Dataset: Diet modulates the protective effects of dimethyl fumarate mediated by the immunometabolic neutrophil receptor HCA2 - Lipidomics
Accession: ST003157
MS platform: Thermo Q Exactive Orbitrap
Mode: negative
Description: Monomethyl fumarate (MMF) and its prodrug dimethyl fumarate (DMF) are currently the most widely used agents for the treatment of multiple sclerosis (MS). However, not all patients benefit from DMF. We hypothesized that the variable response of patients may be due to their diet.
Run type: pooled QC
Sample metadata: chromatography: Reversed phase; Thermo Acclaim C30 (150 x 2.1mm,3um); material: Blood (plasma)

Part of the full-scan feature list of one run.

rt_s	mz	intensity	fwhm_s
912	913.6688	7.0e4	12
912	999.5722	6.7e4	13
912	1249.5397	6.3e4	17
912	1185.6164	6.0e4	15
912	1049.6409	5.4e4	16
912	1117.6265	5.2e4	14
912	1253.6012	4.9e4	19
912	981.6554	4.7e4	15
912	1317.5287	4.5e4	15
912	944.6660	4.4e4	12
912	1067.5613	4.3e4	15
912	931.5863	4.3e4	12
912	1433.5174	4.0e4	22
912	1324.5618	4.0e4	38
912	846.6836	3.8e4	7
912	1389.5748	3.6e4	15
912	1135.5487	3.5e4	12
912	1525.5544	3.4e4	17
912	1618.3268	3.2e4	7
912	1754.2956	2.9e4	7
913	1443.5494	7.7e4	17
913	1321.5898	5.0e4	13
913	1385.5144	4.1e4	14
913	1579.5231	4.1e4	17
913	1120.5306	3.8e4	12
915	690.6059	3.8e5	10
915	680.5772	1.2e5	10
915	1113.5653	1.1e5	15
915	978.5943	8.9e4	13
915	1511.5378	6.8e4	17
915	1365.5305	4.9e4	15
915	838.5989	4.5e4	14
915	991.6063	4.3e4	15
915	1263.5534	3.5e4	10
915	1248.5325	2.8e4	9
915	896.6793	2.7e4	14
917	644.5999	2.5e5	10
917	990.6503	2.4e5	10
917	707.5961	1.5e5	10
917	976.5824	1.4e5	9
917	898.7012	1.4e5	10
917	908.5951	1.3e5	9
917	868.6905	1.2e5	10
917	680.6210	1.1e5	12
917	1112.5572	7.9e4	12
917	883.6932	6.8e4	17
917	1180.5476	6.3e4	8
917	1102.8531	6.1e4	10
917	889.6221	6.0e4	22
917	1126.6260	4.8e4	8
917	726.6271	4.8e4	14
917	1452.2690	3.9e4	8
917	1004.6645	3.9e4	8
917	1318.5311	3.8e4	14
917	801.6236	3.7e4	19
917	954.5986	3.5e4	8
917	783.6078	3.2e4	14
917	980.6203	3.2e4	12
917	931.7021	3.0e4	8
917	784.6230	2.7e4	12
919	936.6753	1.1e5	14
919	1396.3495	9.5e4	8
919	1395.3490	6.5e4	8
919	1058.6370	6.3e4	10
919	912.6341	6.2e4	14
919	1044.5722	5.5e4	12
919	1064.6037	4.8e4	27
919	1497.2619	4.3e4	8
919	654.6064	4.3e4	17
919	1090.5751	3.7e4	6
919	1443.2366	3.1e4	8
919	1457.5645	3.1e4	20
919	1440.2410	3.1e4	7
919	1200.5773	3.0e4	19
919	1412.3386	2.7e4	7
920	691.5687	1.1e5	10
920	1239.8334	5.4e4	10
920	772.5891	4.6e4	19
920	1413.3398	4.2e4	9
920	1193.8295	3.0e4	8
922	888.6144	4.0e4	12
927	1496.9251	6.8e4	12
927	1484.9216	4.9e4	10
927	892.5703	3.9e4	12
929	964.6355	1.2e5	10
929	804.5933	7.5e4	8
929	824.5822	7.4e4	12
929	842.6761	5.9e4	11
929	618.5855	4.4e4	8
929	561.4541	3.6e4	12
929	1032.6225	3.6e4	9
929	1018.5559	3.6e4	11
929	1076.8395	3.5e4	8
929	1154.5331	3.4e4	7
929	960.5568	3.2e4	10
931	950.5684	7.3e4	11
931	882.5814	7.2e4	14
931	664.5919	6.4e4	10
931	765.6068	4.8e4	8
931	1086.5449	3.6e4	11
931	873.6932	3.6e4	7
932	866.6308	1.7e5	14
932	814.6806	1.2e5	10
932	910.6580	1.1e5	17
932	890.6307	7.6e4	20
932	934.6189	3.4e4	13
932	862.6959	3.3e4	13
932	850.6539	3.3e4	12
932	978.6481	2.8e4	10
934	676.7981	5.3e4	62
934	608.8106	4.2e4	54
934	622.8265	3.0e4	68
935	648.3668	7.0e4	19
935	540.8221	4.7e4	61
937	894.6622	5.3e4	22
937	1003.6085	4.8e4	17
937	690.8139	3.5e4	69
939	1129.6277	1.5e5	18
939	814.5993	1.3e5	13
939	995.6630	1.0e5	15
939	840.6146	6.8e4	15
939	1131.6377	5.5e4	13
939	1199.6264	4.9e4	18
939	892.4558	3.6e4	18
939	1140.5873	3.2e4	9
939	1335.5996	2.8e4	12
940	663.3494	2.6e5	10
940	673.3780	1.9e5	10
940	927.6769	1.6e5	15
940	799.6667	7.7e4	15
940	1063.6510	7.4e4	15
940	1401.5766	7.4e4	12
940	1333.5899	7.2e4	15
940	912.6718	7.1e4	22
940	653.3202	7.0e4	5
940	530.8679	5.5e4	244
940	891.6345	4.5e4	17
940	462.8792	4.5e4	56
940	732.4280	4.3e4	8
940	1267.6111	4.1e4	15
940	690.3706	3.9e4	7
940	527.7757	3.2e4	12
940	1347.6050	3.2e4	16
940	687.3950	3.2e4	10
940	677.3659	3.2e4	8
940	655.3177	3.1e4	8
940	547.9591	2.9e4	143
941	656.8136	3.3e4	19
941	640.5905	3.0e4	9
942	804.5786	6.1e4	58
942	1469.5657	4.1e4	18
942	1383.8748	3.7e4	7
942	895.6656	3.4e4	20
942	498.7855	3.4e4	22
942	527.7632	3.2e4	8
942	512.8789	2.9e4	9
942	684.9186	2.7e4	38
944	1496.9218	2.4e5	10
944	1564.9084	4.8e4	9
944	744.7864	3.4e4	69
944	1143.6455	3.2e4	27
946	544.8831	4.0e4	117
946	1279.6168	2.9e4	25
947	710.6331	3.5e5	11
947	700.6045	1.4e5	11
947	864.6150	1.2e5	12
947	727.6238	9.3e4	12
947	806.6116	8.1e4	20
947	842.6294	3.9e4	13
947	1075.6575	3.7e4	31
947	572.8558	2.8e4	27
947	758.8021	2.7e4	54
949	871.6970	2.4e5	17
949	886.6588	1.2e5	18
949	637.5915	1.2e5	9
949	654.5824	7.0e4	11
949	939.6844	5.8e4	16
949	591.5858	4.9e4	11
949	627.5620	3.6e4	9
950	854.6776	1.5e5	11
950	782.6112	6.8e4	14
950	808.6711	6.2e4	11
950	834.6825	5.5e4	15
950	1036.7574	5.0e4	11
952	678.6083	7.6e4	9
952	632.6018	4.6e4	11
952	695.5986	3.8e4	9
952	1007.6716	3.6e4	21
953	892.6486	5.6e4	14
953	812.6672	5.3e4	11
955	884.6049	4.5e4	14
956	816.6173	2.4e5	14
958	701.6090	1.7e5	11
959	674.5896	1.8e5	11
961	796.6700	4.9e4	10
961	1026.6740	3.2e4	8
963	844.6914	3.3e5	10
963	890.6974	2.1e5	10
963	877.7050	1.1e5	14
963	842.6764	1.1e5	10
